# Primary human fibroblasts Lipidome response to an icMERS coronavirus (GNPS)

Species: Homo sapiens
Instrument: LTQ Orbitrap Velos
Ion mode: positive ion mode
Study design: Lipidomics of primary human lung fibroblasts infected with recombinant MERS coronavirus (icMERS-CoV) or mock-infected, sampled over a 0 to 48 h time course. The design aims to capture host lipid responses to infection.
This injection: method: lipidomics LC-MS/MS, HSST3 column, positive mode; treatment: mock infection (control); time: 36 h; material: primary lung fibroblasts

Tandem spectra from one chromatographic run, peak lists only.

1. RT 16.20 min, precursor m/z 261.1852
243.2186; I=999
177.1246; I=799
149.0639; I=599
163.1317; I=560
191.1735; I=382
205.2329; I=323
135.1028; I=277
203.2174; I=158
233.2670; I=124
217.0838; I=121
201.1994; I=119
215.2408; I=103
244.1718; I=95
187.1999; I=85
139.0021; I=79
175.1546; I=50
219.1846; I=47
189.1969; I=41
177.9115; I=35
191.8830; I=30
123.1389; I=26
161.1919; I=26

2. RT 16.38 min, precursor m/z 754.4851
453.3600; I=999
371.2734; I=843
654.4763; I=631
385.3123; I=386
707.6528; I=226
184.1384; I=202
467.4704; I=176
302.2161; I=85
736.6180; I=84
614.4800; I=76
324.2618; I=70
585.5258; I=57
737.5255; I=51
695.6630; I=32
406.4037; I=31
719.6617; I=30
746.2563; I=27
397.3120; I=25
424.3654; I=25
722.6654; I=24
372.1614; I=21
582.5527; I=21

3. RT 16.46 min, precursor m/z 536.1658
299.0614; I=999
281.0508; I=570
149.0447; I=496
415.0360; I=448
344.9759; I=204
167.0552; I=157
359.0282; I=151
223.0632; I=108
221.0839; I=101
341.0173; I=77
239.0940; I=63
326.9649; I=44
225.0422; I=38
503.1065; I=31
355.0689; I=26
147.0655; I=25
417.8566; I=19
476.8692; I=18
297.0814; I=16
283.0302; I=11
133.0857; I=11
399.0050; I=10

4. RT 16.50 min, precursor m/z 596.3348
183.9910; I=999
579.5071; I=294
578.5063; I=131
587.8080; I=82
458.4384; I=63
541.3464; I=52
538.4624; I=30
536.4165; I=23
253.2646; I=22
185.0320; I=17
540.2111; I=16
520.2161; I=16
560.3548; I=14
561.4825; I=13
564.5370; I=13
588.6025; I=12
522.5453; I=12
433.4212; I=11
286.1558; I=11
533.4003; I=11
457.5282; I=11
537.3819; I=10

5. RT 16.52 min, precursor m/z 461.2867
443.3802; I=999
348.3504; I=689
321.3285; I=404
405.2766; I=387
444.2324; I=338
339.2060; I=273
403.3451; I=218
349.2880; I=209
401.2763; I=188
425.4457; I=149
417.3628; I=148
429.2952; I=142
347.3831; I=134
442.4769; I=129
387.3474; I=127
415.3403; I=110
140.1135; I=109
361.2765; I=78
446.5122; I=75
329.1802; I=66
359.3012; I=65
357.2353; I=64

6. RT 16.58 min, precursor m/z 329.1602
187.1279; I=999
269.2165; I=955
273.0973; I=626
311.2444; I=589
268.3089; I=542
252.9957; I=223
251.0470; I=193
217.1299; I=179
213.0620; I=166
312.3538; I=123
283.3315; I=95
255.2100; I=91
259.2822; I=83
245.1893; I=70
137.1283; I=58
191.1210; I=55
169.2075; I=48
287.3095; I=46
270.2082; I=44
227.2150; I=41
229.2284; I=39
257.2421; I=37

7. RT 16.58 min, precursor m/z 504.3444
103.0389; I=999
104.0422; I=239
105.0430; I=153
375.1909; I=130
165.0905; I=130
121.0646; I=106
166.0942; I=97
279.2224; I=86
210.1203; I=82
278.2186; I=79
374.1881; I=74
122.0678; I=69
209.1165; I=66
277.2157; I=57
147.0647; I=46
167.0966; I=41
108.0443; I=41
236.1212; I=37
234.1927; I=34
235.1959; I=31
233.1913; I=31
211.1213; I=27

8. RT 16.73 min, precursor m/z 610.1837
355.0695; I=999
285.0093; I=274
221.0839; I=255
299.0615; I=206
239.0944; I=163
149.0447; I=152
281.0509; I=123
400.9843; I=116
415.0359; I=98
418.9947; I=75
167.0552; I=49
344.9760; I=47
266.9985; I=31
225.0422; I=24
489.0547; I=20
184.0733; I=19
373.0801; I=19
359.0286; I=13
326.9642; I=12

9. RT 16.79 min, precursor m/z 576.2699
533.2836; I=999
435.2859; I=150
559.4402; I=101
530.3640; I=60
534.2195; I=55
558.5123; I=43
453.3214; I=36
164.0217; I=34
487.3300; I=22
557.5375; I=14
532.0756; I=13
436.2560; I=13
489.3944; I=12
567.3366; I=10

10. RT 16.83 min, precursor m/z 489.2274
105.0700; I=999
377.2538; I=193
119.0492; I=125
140.1069; I=22
335.2558; I=20
103.0544; I=14
121.0649; I=13
223.1295; I=13
111.0441; I=12
163.0753; I=10

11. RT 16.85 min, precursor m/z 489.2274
377.3144; I=999
383.2176; I=741
369.1964; I=570
293.1295; I=530
471.4266; I=271
229.0518; I=238
105.0561; I=218
265.1331; I=217
472.4261; I=175
119.0190; I=128
247.0884; I=119
233.1140; I=116
209.1320; I=97
335.2941; I=88
207.1127; I=71
203.1659; I=63
474.4990; I=46
263.1444; I=43
417.4581; I=42
443.4537; I=40
157.0846; I=37
470.7151; I=36

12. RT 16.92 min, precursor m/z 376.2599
358.3651; I=999
359.1901; I=676
293.2525; I=290
302.2193; I=241
318.3784; I=226
341.2151; I=205
340.3290; I=133
222.1861; I=110
331.2662; I=108
320.2805; I=101
316.2300; I=99
332.3954; I=80
257.2552; I=79
157.0195; I=77
258.0864; I=74
246.1925; I=61
319.2316; I=55
317.3372; I=54
298.2618; I=52
348.2417; I=50
253.2856; I=48
99.1041; I=48

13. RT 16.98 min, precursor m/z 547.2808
103.0389; I=999
461.3824; I=612
133.0858; I=518
165.0907; I=355
349.2580; I=322
121.0646; I=303
292.2347; I=258
291.2316; I=165
277.2159; I=153
209.1166; I=132
166.0940; I=123
134.0891; I=107
177.1117; I=107
435.3174; I=102
247.2050; I=102
104.0423; I=96
248.2085; I=95
147.0801; I=93
233.1894; I=89
147.0649; I=83
210.1200; I=68
278.2197; I=66

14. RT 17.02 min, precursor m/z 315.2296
297.2231; I=999
117.0544; I=652
233.1112; I=438
259.2067; I=259
165.1115; I=167
255.1861; I=164
287.2718; I=154
133.0991; I=146
193.1039; I=143
149.1447; I=140
296.2975; I=138
209.0898; I=134
263.9727; I=110
269.2374; I=109
279.2972; I=107
273.2469; I=103
195.0486; I=94
215.2048; I=93
203.1975; I=87
245.2589; I=82
187.2410; I=75
189.1810; I=74

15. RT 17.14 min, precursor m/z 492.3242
380.2746; I=999
379.2689; I=620
225.1458; I=26
105.0697; I=23
363.2730; I=19
276.2060; I=16
106.0732; I=12
337.2689; I=12
290.2169; I=11
364.2730; I=10

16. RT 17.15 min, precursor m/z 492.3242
380.3336; I=999
379.3339; I=714
475.3755; I=581
474.5190; I=188
483.9832; I=91
381.0826; I=52
476.1194; I=47
432.3838; I=24
363.3448; I=21
460.4797; I=21
399.8482; I=18
429.4122; I=16
419.3559; I=16
447.4943; I=16
456.3922; I=14
364.3728; I=14
416.4462; I=13
408.4352; I=13
405.3120; I=13
433.3773; I=12
457.3750; I=11
362.3668; I=10

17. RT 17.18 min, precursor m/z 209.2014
191.1635; I=999
167.0737; I=178
163.1730; I=177
149.1338; I=154
151.1295; I=128
153.1288; I=125
139.0725; I=114
173.1126; I=103
121.0909; I=74
181.1330; I=59
95.0941; I=49
137.1795; I=36
192.2130; I=35
165.1238; I=27
141.0983; I=18
194.0963; I=17
147.0594; I=17
177.1860; I=16
59.9773; I=15
99.0930; I=15
179.1315; I=13

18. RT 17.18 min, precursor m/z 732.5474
133.0858; I=999
184.0731; I=468
177.1119; I=262
117.0910; I=146
131.0701; I=63
97.1013; I=42
111.1169; I=37
175.0967; I=33
221.1379; I=28
135.1015; I=27
257.2476; I=26
169.1947; I=25
99.1170; I=24
113.1325; I=20
213.2214; I=16
125.0002; I=10

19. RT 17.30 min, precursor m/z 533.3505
392.2897; I=999
515.4425; I=677
516.4139; I=381
390.3589; I=351
435.4185; I=195
475.3621; I=194
391.3704; I=176
473.3689; I=154
524.9825; I=115
445.4769; I=101
255.2464; I=93
498.5879; I=93
389.2936; I=91
497.4580; I=84
477.2776; I=73
501.3102; I=67
488.3897; I=64
439.3123; I=63
487.4360; I=58
420.3149; I=58
436.8732; I=58
459.3366; I=56

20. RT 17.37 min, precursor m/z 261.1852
243.2010; I=999
205.2190; I=492
191.2219; I=348
203.1194; I=276
149.1118; I=269
177.1853; I=175
219.2700; I=94
165.1936; I=89
201.2134; I=87
151.1597; I=85
215.2438; I=81
175.2113; I=78
244.1095; I=73
187.1632; I=67
135.0762; I=66
161.1079; I=51
225.2213; I=47
169.1642; I=40
95.1297; I=31
226.2847; I=31
149.8580; I=29
137.1249; I=29

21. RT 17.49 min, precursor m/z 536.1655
299.0616; I=999
149.0448; I=621
281.0510; I=559
344.9760; I=326
167.0553; I=190
415.0361; I=157
359.0282; I=144
221.0840; I=102
225.0427; I=85
223.0633; I=77
326.9654; I=67
239.0925; I=60
341.0173; I=58
133.0859; I=57
417.8572; I=35
147.0652; I=28
355.0692; I=26
283.0296; I=24
239.1113; I=21
184.0728; I=21
177.1123; I=18
285.0100; I=15

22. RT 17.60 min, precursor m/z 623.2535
567.1899; I=999
623.2521; I=424
393.0861; I=297
449.1486; I=147
525.1798; I=140
175.1116; I=137
255.0777; I=136
184.0732; I=115
369.1824; I=111
581.2416; I=85
313.1198; I=82
511.1273; I=54
435.0959; I=54
337.0229; I=27
260.9918; I=15
257.0569; I=13
181.0262; I=13
469.1155; I=13
147.1167; I=11
239.0468; I=11
185.0766; I=10

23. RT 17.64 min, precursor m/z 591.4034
534.4073; I=999
575.4349; I=456
574.4714; I=308
584.0065; I=196
533.4555; I=175
549.3157; I=121
581.4091; I=96
255.2525; I=69
532.5004; I=66
557.5107; I=63
451.2707; I=56
531.5422; I=45
536.3298; I=42
499.4755; I=41
546.3755; I=39
576.5630; I=36
547.3726; I=31
564.2707; I=31
550.2321; I=29
184.0766; I=27
469.2148; I=26
535.2408; I=26

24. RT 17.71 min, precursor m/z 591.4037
533.3694; I=999
574.5205; I=364
573.4231; I=131
531.5151; I=59
559.4046; I=38
479.4492; I=28
478.5501; I=25
535.3746; I=24
534.4501; I=22
503.4752; I=18
582.6738; I=15
545.5248; I=14
461.4784; I=13
517.4628; I=12
528.3570; I=12
292.2311; I=11
253.2773; I=10
489.4603; I=10
291.3280; I=10
548.5156; I=10

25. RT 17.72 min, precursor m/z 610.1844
355.0695; I=999
285.0093; I=273
221.0839; I=236
299.0615; I=216
149.0447; I=163
239.0945; I=162
281.0509; I=116
400.9844; I=111
415.0362; I=102
418.9951; I=72
167.0553; I=50
344.9758; I=43
266.9986; I=36
489.0550; I=24
225.0429; I=24
373.0801; I=17
184.0734; I=15
359.0262; I=12

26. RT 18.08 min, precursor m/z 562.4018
545.4626; I=999
544.4819; I=539
553.2809; I=280
450.4132; I=244
554.0443; I=232
504.4592; I=140
527.4767; I=108
530.3472; I=79
503.2992; I=72
519.5936; I=64
501.8420; I=62
516.3366; I=62
485.4690; I=61
526.6599; I=61
281.2938; I=59
518.3578; I=59
500.2894; I=58
419.2772; I=58
435.3806; I=51
502.5160; I=49
517.3223; I=49
476.4925; I=47

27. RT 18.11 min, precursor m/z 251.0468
233.2075; I=999
191.2430; I=139
215.2386; I=128
195.2368; I=101
175.1356; I=83
167.1854; I=83
233.9273; I=76
177.1559; I=74
137.1691; I=63
181.1585; I=61
163.1291; I=61
232.1778; I=45
153.1559; I=38
121.1259; I=35
151.1946; I=34
223.1768; I=33
146.9598; I=24
214.2364; I=20
221.1184; I=20
176.0775; I=18
194.2455; I=16
108.0975; I=11

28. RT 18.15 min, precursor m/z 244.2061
226.2044; I=999
227.1737; I=502
244.2066; I=245
209.1688; I=233
184.1645; I=62
167.0504; I=43
123.1341; I=40
202.1473; I=33
202.9316; I=27
216.2115; I=26
201.1752; I=20
179.2284; I=18
189.0043; I=17
212.1453; I=17
198.1937; I=14
174.1421; I=12
195.1462; I=11
141.0964; I=10

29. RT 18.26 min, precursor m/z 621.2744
621.2725; I=999
565.2103; I=909
509.1476; I=139
433.1172; I=102
377.0547; I=59
369.1830; I=23
184.0730; I=22
255.2313; I=16
295.1082; I=13
147.1166; I=9

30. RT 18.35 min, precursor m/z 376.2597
358.3580; I=999
359.3146; I=435
293.3404; I=338
341.2179; I=236
302.3538; I=108
318.3880; I=97
306.3320; I=72
294.1344; I=69
313.2442; I=63
99.0603; I=62
209.2212; I=58
291.1906; I=54
111.1191; I=53
320.3946; I=50
273.2194; I=49
215.2187; I=48
367.9018; I=48
304.3082; I=47
323.3390; I=43
344.3842; I=42
171.0327; I=37
155.1245; I=36

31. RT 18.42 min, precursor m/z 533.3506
515.3043; I=999
477.3879; I=568
516.4201; I=369
475.4218; I=302
436.8939; I=288
473.4528; I=190
507.8980; I=161
497.5173; I=158
525.0057; I=137
445.1980; I=120
392.3768; I=112
498.3733; I=110
435.2193; I=104
421.4978; I=97
393.1619; I=95
403.2916; I=91
501.4399; I=84
499.2105; I=80
491.5371; I=80
419.3910; I=80
487.3598; I=78
343.1228; I=73

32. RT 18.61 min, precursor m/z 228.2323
210.1425; I=999
211.2124; I=781
193.1360; I=299
175.1103; I=256
169.0227; I=101
200.2014; I=85
166.2048; I=74
140.1191; I=67
102.0866; I=60
170.1682; I=54
88.0805; I=51
186.1459; I=46
187.1739; I=38
142.1311; I=37
86.0825; I=37
165.1721; I=37
97.1147; I=35
225.1493; I=31
100.0883; I=31
122.1140; I=28
115.1044; I=27
191.0893; I=25

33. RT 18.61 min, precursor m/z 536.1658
299.0617; I=999
281.0511; I=567
149.0449; I=498
415.0364; I=449
344.9763; I=198
167.0554; I=158
359.0286; I=150
221.0841; I=104
223.0634; I=101
341.0178; I=82
239.0946; I=65
184.0732; I=55
326.9651; I=38
225.0429; I=33
503.1078; I=28
355.0705; I=24
476.8699; I=24
417.8576; I=24
147.0657; I=18
297.0822; I=17
283.0296; I=12

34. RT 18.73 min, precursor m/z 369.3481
351.2821; I=999
309.2732; I=321
352.3065; I=308
327.2500; I=231
313.2572; I=203
281.1070; I=150
333.2797; I=137
323.3358; I=135
354.4080; I=97
197.2372; I=90
295.1725; I=84
341.3880; I=74
311.2308; I=74
247.0768; I=73
229.1743; I=67
213.1356; I=65
328.1626; I=63
228.2381; I=61
337.2453; I=50
324.3493; I=50
183.1845; I=48
291.2625; I=45

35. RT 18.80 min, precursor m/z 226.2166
167.0898; I=999
208.1823; I=563
166.0980; I=457
150.0789; I=273
209.1695; I=255
100.1279; I=212
141.1134; I=137
190.1766; I=102
180.1424; I=89
168.2015; I=78
122.0875; I=65
181.2032; I=57
184.1015; I=53
136.0818; I=48
123.1143; I=45
194.1371; I=44
192.2300; I=44
152.1784; I=42
155.1738; I=42
124.0983; I=37
191.1673; I=33
154.1947; I=32

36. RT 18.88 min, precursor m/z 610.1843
355.0699; I=999
285.0096; I=266
221.0841; I=242
299.0617; I=219
149.0449; I=159
239.0947; I=155
281.0511; I=118
400.9846; I=104
415.0364; I=103
418.9953; I=68
184.0733; I=53
167.0554; I=51
344.9766; I=47
266.9990; I=28
225.0428; I=26
133.0860; I=25
489.0554; I=24
373.0804; I=19
359.0282; I=12
185.0771; I=10
326.9658; I=10
553.2562; I=10

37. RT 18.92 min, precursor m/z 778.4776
729.3872; I=999
271.0445; I=890
156.9455; I=595
229.0488; I=153
761.6431; I=123
385.2973; I=110
760.6597; I=109
687.5519; I=87
593.6581; I=81
511.4000; I=67
573.3753; I=58
615.4796; I=57
457.3268; I=54
499.4565; I=52
728.1254; I=51
343.2617; I=51
403.2853; I=42
459.3582; I=34
289.1603; I=33
269.3385; I=32
498.5458; I=28
571.5308; I=26

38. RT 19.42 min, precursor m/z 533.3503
392.3730; I=999
515.5345; I=308
391.2960; I=163
475.4567; I=155
516.4122; I=123
525.0129; I=113
473.5465; I=99
421.4591; I=56
471.5763; I=54
457.4379; I=53
498.3027; I=47
514.8015; I=46
477.4077; I=45
418.8697; I=45
437.2950; I=38
489.3184; I=38
255.2841; I=34
509.3662; I=29
327.2906; I=28
497.3830; I=27
499.5192; I=27
445.4390; I=27

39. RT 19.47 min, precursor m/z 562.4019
544.4893; I=999
545.3842; I=555
527.4916; I=271
503.3569; I=264
543.4946; I=254
504.4671; I=193
499.5368; I=183
550.8063; I=153
530.5626; I=134
502.3518; I=129
450.5042; I=122
426.4341; I=119
553.9029; I=115
417.2406; I=108
526.5834; I=105
485.6667; I=85
459.4482; I=84
449.5121; I=84
506.1550; I=79
475.4121; I=71
513.4945; I=71
451.8294; I=70

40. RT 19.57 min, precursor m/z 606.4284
588.4912; I=999
265.2562; I=769
589.4827; I=693
184.1161; I=635
493.4547; I=358
551.3731; I=358
598.1506; I=328
594.9183; I=322
587.7509; I=288
465.4598; I=213
531.6376; I=207
266.3022; I=180
595.5643; I=170
546.5726; I=133
532.8115; I=128
492.6004; I=120
530.5276; I=119
550.0435; I=115
381.3350; I=102
548.1605; I=101
249.1451; I=96
518.5156; I=83

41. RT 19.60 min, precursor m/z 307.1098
251.0466; I=999
307.1094; I=164
289.2523; I=16

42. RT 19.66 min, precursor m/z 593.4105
535.4000; I=999
593.4180; I=575
575.4508; I=574
585.0288; I=235
576.4375; I=200
533.3988; I=193
534.4067; I=158
537.2465; I=145
519.3819; I=143
505.3408; I=120
517.5046; I=103
561.3151; I=81
489.3037; I=75
365.2977; I=75
506.4398; I=73
577.2911; I=66
551.3349; I=51
267.1503; I=51
442.9930; I=49
493.3211; I=49
463.4505; I=48
508.3516; I=47

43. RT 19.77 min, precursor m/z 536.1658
299.0616; I=999
281.0510; I=554
149.0448; I=483
415.0361; I=444
344.9760; I=195
167.0553; I=154
359.0282; I=150
223.0632; I=94
221.0840; I=93
341.0178; I=85
239.0945; I=63
326.9652; I=42
476.8695; I=41
417.8560; I=35
225.0429; I=34
503.1063; I=26
355.0697; I=24
147.0654; I=21
297.0822; I=14
283.0304; I=11
184.0734; I=10

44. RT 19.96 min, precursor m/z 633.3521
216.1226; I=999
633.3504; I=727
419.2304; I=638
123.1168; I=239
136.0522; I=215
383.2535; I=129
570.3503; I=80
597.3735; I=67
100.0757; I=54
218.1303; I=52
202.1071; I=45
242.1384; I=44
176.0915; I=42
159.0650; I=41
539.3320; I=41
298.2010; I=37
356.2302; I=31
115.0388; I=26
567.3625; I=25
445.2456; I=25
182.1540; I=23
379.1986; I=21

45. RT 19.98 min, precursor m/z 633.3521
597.4698; I=999
419.3041; I=462
216.1173; I=205
383.3030; I=62
567.4919; I=60
501.4033; I=38
615.6039; I=29
570.4750; I=28
298.3305; I=24
598.4079; I=21
616.6013; I=16
573.5011; I=14
575.5760; I=14
521.5979; I=13
445.2951; I=11

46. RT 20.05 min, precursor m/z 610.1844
285.0094; I=999
355.0695; I=833
299.0615; I=479
221.0839; I=471
149.0447; I=464
239.0946; I=320
184.0732; I=273
281.0507; I=270
400.9843; I=250
418.9952; I=172
167.0553; I=151
344.9756; I=149
266.9986; I=107
225.0425; I=83
415.0357; I=68
185.0767; I=61
268.9778; I=41
326.9649; I=34
359.0288; I=29
339.0388; I=27
147.0653; I=22
341.0167; I=18

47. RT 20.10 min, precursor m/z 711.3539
653.2987; I=999
678.4086; I=273
597.2361; I=268
369.1807; I=175
255.2312; I=146
184.0726; I=106
443.2369; I=68
140.1432; I=43
256.2348; I=32
117.0540; I=23
106.8846; I=22
313.1227; I=22
133.0864; I=22
655.3254; I=21
99.0551; I=21
123.0793; I=21
134.0476; I=20
259.1640; I=20
555.6476; I=19
538.5690; I=18
368.4090; I=18
670.6187; I=18

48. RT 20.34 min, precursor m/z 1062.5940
1045.7958; I=999
1044.7100; I=210
1000.0970; I=202
745.6279; I=143
959.0475; I=128
900.6860; I=125
977.7598; I=101
999.3854; I=96
1027.8007; I=96
877.5988; I=96
947.4733; I=95
773.9449; I=92
309.2438; I=88
796.7242; I=87
1030.8145; I=87
606.2661; I=85
373.9232; I=85
1019.7029; I=72
714.8973; I=68
957.5953; I=68
884.6207; I=67
673.2726; I=66

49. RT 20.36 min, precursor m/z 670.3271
653.4085; I=999
636.5812; I=464
652.5958; I=322
621.5688; I=231
638.4836; I=216
593.4518; I=202
611.4207; I=192
635.6791; I=114
612.6891; I=82
620.5221; I=76
610.3455; I=73
555.5542; I=71
550.5198; I=44
661.9474; I=43
608.0530; I=38
485.4838; I=37
598.5668; I=31
594.3767; I=31
651.7206; I=29
605.5034; I=29
654.5588; I=28
585.3593; I=26

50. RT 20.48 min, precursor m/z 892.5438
271.0587; I=999
843.5355; I=613
679.4795; I=596
875.7767; I=296
229.1765; I=271
385.0688; I=216
499.1571; I=202
571.5066; I=156
874.6160; I=141
801.5951; I=117
457.2867; I=115
707.6801; I=113
613.2728; I=94
309.2374; I=91
269.9872; I=87
544.4127; I=81
283.3095; I=80
832.6949; I=76
687.4045; I=74
729.4586; I=70
805.6659; I=58
403.3581; I=56

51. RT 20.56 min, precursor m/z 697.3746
639.3199; I=999
611.3250; I=604
369.1819; I=358
697.3676; I=254
583.2572; I=183
255.2314; I=155
256.2348; I=129
103.0389; I=101
433.1531; I=84
577.5186; I=71
270.2502; I=60
184.0737; I=58
133.0860; I=57
599.4958; I=56
309.2795; I=50
527.1932; I=46
621.3080; I=42
269.2481; I=37
283.2617; I=36
181.0261; I=32
235.1246; I=30
377.0950; I=29

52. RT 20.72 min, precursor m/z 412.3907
395.3407; I=999
394.3462; I=714
348.3865; I=385
352.3444; I=205
349.3495; I=204
377.3519; I=135
305.1145; I=102
366.3563; I=100
370.2019; I=76
290.1788; I=74
367.3405; I=74
354.3118; I=73
269.1881; I=73
353.3642; I=69
376.3078; I=56
299.2472; I=56
393.4157; I=53
403.7192; I=51
364.4025; I=50
314.2447; I=48
351.3568; I=39
356.1855; I=39

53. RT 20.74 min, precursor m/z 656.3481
639.5933; I=999
638.4916; I=545
600.4494; I=204
515.4897; I=150
581.4785; I=121
598.4855; I=96
463.3567; I=94
599.4936; I=88
607.5499; I=80
621.5711; I=74
624.7309; I=72
596.4559; I=71
597.4214; I=65
544.4321; I=63
611.6867; I=60
479.4422; I=57
371.3343; I=56
199.1877; I=55
605.5868; I=53
215.2180; I=52
471.4723; I=51
457.4362; I=41

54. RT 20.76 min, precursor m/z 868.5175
371.2209; I=999
654.4778; I=648
453.3521; I=528
499.3475; I=410
821.6384; I=349
581.4459; I=337
216.0907; I=307
298.1897; I=216
571.4819; I=168
736.5709; I=163
324.3271; I=126
699.5959; I=83
416.2566; I=52
693.6113; I=47
202.0242; I=45
538.5028; I=38
683.7860; I=36
397.2638; I=35
406.4830; I=30
367.4141; I=27
851.7546; I=22
614.4351; I=17

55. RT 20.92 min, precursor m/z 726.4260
184.0731; I=999
639.3173; I=629
255.2309; I=419
611.3250; I=395
726.4260; I=202
369.1813; I=197
357.1451; I=177
605.5507; I=166
627.5373; I=124
185.0771; I=114
120.9655; I=101
133.0855; I=86
433.1548; I=85
606.5557; I=81
583.2535; I=70
621.2987; I=58
542.4833; I=57
628.5358; I=57
235.2212; I=44
267.2635; I=42
108.0514; I=41

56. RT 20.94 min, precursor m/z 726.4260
639.3652; I=999
709.5731; I=109
628.6643; I=101
666.5802; I=98
627.6173; I=97
708.6211; I=82
667.5853; I=59
691.5055; I=51
717.8772; I=46
640.2839; I=41
707.6334; I=39
392.4747; I=36
668.5251; I=29
611.4860; I=28
617.1370; I=26
680.4528; I=23
255.2321; I=21
650.4867; I=20
695.5505; I=18
469.4786; I=17
694.6367; I=17
663.3970; I=17

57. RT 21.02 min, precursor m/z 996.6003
581.4563; I=999
782.5366; I=872
864.6697; I=361
996.6075; I=253
298.1838; I=239
499.3250; I=139
216.0739; I=96
699.5997; I=80
742.6166; I=29
367.3439; I=23
808.5995; I=21
821.7831; I=20
978.7917; I=19
582.2045; I=18
650.5387; I=17
242.2321; I=11
416.2975; I=11

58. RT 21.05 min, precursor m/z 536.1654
299.0616; I=999
149.0448; I=637
281.0510; I=566
344.9761; I=341
116.1070; I=291
167.0554; I=204
415.0363; I=180
359.0284; I=143
221.0839; I=108
223.0635; I=95
417.8571; I=92
225.0428; I=78
326.9653; I=70
239.0946; I=68
341.0175; I=60
123.1169; I=55
138.0494; I=45
320.9196; I=36
117.1104; I=29
358.8452; I=28
355.0700; I=27
147.0659; I=26

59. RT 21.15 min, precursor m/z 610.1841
355.0693; I=999
285.0093; I=351
221.0838; I=269
299.0613; I=249
149.0446; I=194
239.0944; I=188
281.0508; I=127
400.9842; I=118
415.0359; I=99
418.9946; I=85
344.9763; I=63
167.0552; I=60
526.3622; I=53
266.9985; I=37
225.0425; I=32
184.0728; I=27
489.0541; I=16
373.0813; I=16
309.2793; I=15
326.9641; I=12
359.0259; I=11
339.0373; I=11

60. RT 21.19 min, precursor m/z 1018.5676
833.6776; I=999
1001.5990; I=481
1000.6899; I=329
493.4999; I=284
983.8641; I=276
777.5828; I=268
549.4592; I=193
933.2633; I=174
987.0844; I=166
775.6041; I=162
1002.2463; I=137
941.8346; I=135
886.6292; I=132
816.5931; I=130
782.7175; I=126
958.5275; I=126
891.8230; I=122
581.6505; I=118
875.7091; I=116
811.6224; I=106
691.6472; I=104
697.0975; I=104
